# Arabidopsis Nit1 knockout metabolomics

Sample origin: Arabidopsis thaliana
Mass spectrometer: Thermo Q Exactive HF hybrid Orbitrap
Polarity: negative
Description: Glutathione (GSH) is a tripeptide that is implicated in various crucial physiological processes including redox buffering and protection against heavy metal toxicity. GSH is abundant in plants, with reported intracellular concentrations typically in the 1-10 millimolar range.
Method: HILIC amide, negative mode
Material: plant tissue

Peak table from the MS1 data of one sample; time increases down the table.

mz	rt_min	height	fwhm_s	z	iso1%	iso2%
606.123	5.35	4.5e5	2	1	31	-
177.040	5.35	3.8e5	5	-	-	-
507.274	5.35	2.8e5	2	1	26	-
186.113	5.35	2.2e5	45	-	-	-
390.105	5.35	2.1e5	4	-	-	-
243.899	5.36	3.2e5	9	-	-	-
483.273	5.37	2.5e5	3	1	17	-
133.013	5.38	3.9e5	2	-	-	-
162.939	5.38	2.2e5	6	-	-	-
505.258	5.39	2.5e6	2	1	25	-
100.003	5.39	1.2e6	9	-	-	-
554.347	5.39	1.1e6	2	1	31	-
273.025	5.39	6.8e5	3	1	14	-
101.023	5.39	5.2e5	26	-	-	-
325.114	5.39	4.4e5	3	1	13	-
209.066	5.39	2.1e5	38	-	-	-
132.867	5.40	1.1e6	6	-	-	-
87.007	5.40	7.5e5	5	-	-	-
146.965	5.40	7.0e5	5	-	-	-
492.104	5.41	2.4e5	2	-	-	-
111.008	5.43	1.5e6	6	-	-	-
606.123	5.43	4.7e5	3	1	33	-
248.080	5.43	3.4e5	7	2	32	-
279.037	5.44	7.6e5	4	1	12	-
480.064	5.45	3.2e6	3	1	21	7
297.119	5.45	1.4e6	4	1	11	-
72.992	5.45	7.1e5	10	-	-	-
533.167	5.48	2.4e5	3	-	-	-
151.025	5.48	6.2e5	4	-	-	-
96.959	5.48	4.3e5	2	-	-	-
96.959	5.52	3.4e6	2	-	-	-
514.019	5.52	5.8e5	2	-	-	-
84.768	5.52	2.1e6	5	-	-	-
115.002	5.52	2.0e6	9	1	5	-
149.023	5.52	1.7e6	7	1	7	-
179.071	5.52	1.4e6	8	1	12	-
164.047	5.52	1.1e6	7	1	12	-
108.515	5.52	7.3e5	3	-	-	-
531.099	5.52	6.2e5	8	-	-	-
437.040	5.52	5.0e5	3	-	-	-
85.019	5.52	3.8e5	7	-	-	-
108.518	5.52	3.7e5	3	-	-	-
438.052	5.52	2.9e5	2	-	-	-
319.094	5.52	2.6e5	2	-	-	-
234.041	5.53	1.8e6	8	-	-	-
438.998	5.53	5.9e5	9	1	32	-
426.068	5.53	5.7e5	9	-	-	-
444.100	5.53	4.8e5	3	-	-	-
114.030	5.53	4.3e5	3	-	-	-
574.121	5.54	5.7e5	5	1	33	-
135.044	5.55	1.7e6	5	1	11	-
84.769	5.55	1.7e6	6	-	-	-
679.152	5.55	3.8e5	5	1	45	-
323.041	5.55	2.6e5	5	-	-	-
235.044	5.55	2.5e5	8	-	-	-
717.109	5.56	3.1e5	5	-	-	-
218.030	5.56	2.4e5	7	-	-	-
701.135	5.58	4.5e5	5	1	32	-
315.109	5.58	2.1e5	4	-	-	-
211.024	5.60	1.6e6	4	1	10	-
103.002	5.60	5.2e5	9	-	-	-
339.179	5.60	3.6e5	4	-	-	-
275.151	5.62	8.5e5	4	1	12	-
351.166	5.63	5.9e5	4	1	20	-
111.008	5.65	1.0e6	5	-	-	-
100.003	5.65	6.8e5	6	-	-	-
72.992	5.65	6.2e5	4	-	-	-
250.072	5.65	3.3e5	7	-	-	-
537.198	5.65	2.7e5	5	1	28	-
440.024	5.65	2.5e5	7	1	21	-
192.033	5.65	2.2e5	7	-	-	-
489.152	5.65	2.1e5	3	-	-	-
377.128	5.65	2.1e5	2	1	21	-
464.278	5.66	1.6e6	4	1	24	-
132.867	5.66	6.1e5	6	-	-	-
292.031	5.66	5.1e5	11	1	11	-
297.119	5.66	3.4e5	5	1	14	-
535.146	5.66	3.4e5	3	1	27	-
408.043	5.66	3.0e5	3	1	25	-
508.099	5.67	1.0e6	3	1	21	13
347.026	5.68	2.6e5	8	-	-	-
99.008	5.69	2.1e6	10	-	-	-
111.008	5.69	1.1e6	4	1	6	-
100.003	5.69	7.3e5	4	-	-	-
146.965	5.69	3.4e5	5	-	-	-
457.208	5.69	2.7e5	4	1	31	-
206.049	5.69	2.5e5	3	-	-	-
208.985	5.69	2.2e5	9	-	-	-
407.110	5.69	2.1e5	2	-	-	-
411.203	5.70	2.0e5	3	1	36	-
306.962	5.71	6.3e5	3	-	-	-
187.860	5.72	1.3e6	5	-	-	-
214.880	5.72	7.3e5	6	-	-	-
216.877	5.72	2.2e5	5	-	-	-
241.899	5.72	2.1e5	9	-	-	-
96.959	5.73	3.3e6	2	-	-	-
341.124	5.73	8.5e5	5	1	16	-
189.857	5.73	7.8e5	5	-	-	-
162.838	5.73	5.4e5	5	-	-	-
160.841	5.73	5.3e5	5	-	-	-
212.056	5.73	2.5e5	3	-	-	-
223.028	5.74	3.5e5	2	-	-	-
144.922	5.74	2.5e5	21	-	-	-
100.932	5.75	8.4e5	17	-	-	-
95.951	5.75	3.9e5	3	-	-	-
105.262	5.75	3.4e5	3	-	-	-
95.949	5.75	3.0e5	3	-	-	-
501.912	5.75	2.3e5	5	-	-	-
74.990	5.75	2.3e5	4	-	-	-
841.101	5.76	2.5e6	3	1	31	34
105.014	5.76	1.4e6	2	-	-	-
424.037	5.76	1.2e6	3	1	11	-
197.807	5.76	7.1e5	5	-	-	-
320.959	5.76	6.0e5	3	-	-	-
195.810	5.76	6.0e5	5	-	-	-
74.989	5.76	3.8e5	3	-	-	-
105.510	5.76	3.5e5	3	-	-	-
199.804	5.76	3.0e5	5	-	-	-
315.885	5.76	2.9e5	4	-	-	-
430.764	5.76	2.8e5	3	-	-	-
409.723	5.76	2.6e5	3	-	-	-
115.920	5.76	2.3e5	19	-	-	-
105.513	5.76	2.2e5	3	-	-	-
207.051	5.76	2.1e5	5	-	-	-
128.034	5.76	3.4e6	2	-	-	-
105.011	5.76	2.5e6	2	-	-	-
178.036	5.76	8.7e5	4	-	-	-
241.002	5.76	5.3e5	3	-	-	-
518.013	5.76	4.9e5	3	-	-	-
134.894	5.76	4.7e5	3	-	-	-
194.927	5.76	4.5e5	4	-	-	-
452.019	5.76	4.4e5	3	-	-	-
488.034	5.76	2.8e5	5	-	-	-
98.955	5.76	2.6e5	3	-	-	-
133.013	5.77	1.4e6	2	-	-	-
593.152	5.78	2.1e5	3	-	-	-
71.012	5.79	5.6e5	2	-	-	-
833.520	5.79	1.4e6	2	1	43	12
309.062	5.79	1.1e6	5	1	15	-
349.151	5.79	3.9e5	2	1	18	-
135.011	5.79	2.7e5	7	-	-	-
236.005	5.80	2.7e6	23	1	8	-
831.505	5.80	1.4e6	3	1	49	-
96.959	5.80	7.5e5	3	-	-	-
145.013	5.80	6.7e5	9	-	-	-
133.050	5.80	6.6e5	9	1	7	-
431.120	5.80	6.3e5	3	1	22	-
387.079	5.80	5.9e5	3	-	-	-
385.114	5.80	4.9e5	3	1	24	-
115.002	5.80	3.8e5	3	-	-	-
132.867	5.80	3.4e5	2	-	-	-
404.069	5.80	2.3e5	3	-	-	-
195.029	5.81	1.3e6	5	1	9	-
89.023	5.82	5.1e5	5	-	-	-
103.002	5.83	3.7e5	3	-	-	-
487.125	5.83	2.6e6	3	1	24	5
129.018	5.83	2.3e6	13	1	6	-
133.013	5.83	1.5e6	5	-	-	-
185.031	5.83	1.3e6	10	-	-	-
72.992	5.83	5.4e5	4	-	-	-
85.028	5.83	4.8e5	3	-	-	-
101.023	5.83	4.8e5	3	-	-	-
221.118	5.83	3.0e5	3	-	-	-
679.153	5.83	2.4e5	2	1	30	-
498.162	5.84	2.0e6	3	1	24	4
544.168	5.84	1.8e6	3	1	25	6
99.008	5.84	1.8e6	3	-	-	-
561.158	5.84	1.2e6	3	1	22	4
534.139	5.84	3.9e5	3	-	-	-
195.810	5.84	2.5e5	4	-	-	-
99.008	5.86	2.0e6	5	1	5	-
94.980	5.86	1.3e6	3	-	-	-
287.008	5.86	7.5e5	3	1	8	6
100.003	5.86	6.7e5	5	-	-	-
89.023	5.86	6.7e5	2	-	-	-
197.807	5.86	3.5e5	4	-	-	-
103.002	5.86	3.3e5	3	-	-	-
225.061	5.86	2.3e5	8	-	-	-
83.013	5.86	2.2e5	11	-	-	-
197.066	5.87	2.2e6	4	1	8	-
228.037	5.87	1.0e6	10	-	-	-
116.927	5.87	3.2e5	3	-	-	-
142.025	5.87	2.9e5	10	-	-	-
208.985	5.87	2.7e5	9	-	-	-
214.056	5.87	2.5e5	5	-	-	-
241.899	5.87	2.2e5	4	-	-	-
63.503	5.87	2.2e5	22	-	-	-
228.993	5.87	3.5e6	10	1	7	2
214.880	5.87	5.6e5	5	-	-	-
187.037	5.87	4.0e5	4	-	-	-
189.857	5.87	3.9e5	5	-	-	-
187.860	5.88	6.2e5	5	-	-	-
215.032	5.88	4.1e5	7	1	9	-
374.059	5.89	1.6e6	3	1	13	7
255.019	5.90	1.4e6	22	-	-	-
111.008	5.90	1.0e6	8	-	-	-
179.055	5.90	9.5e5	9	-	-	-
227.999	5.90	7.1e5	10	-	-	-
89.023	5.90	6.9e5	6	1	3	-
146.965	5.90	6.3e5	4	-	-	-
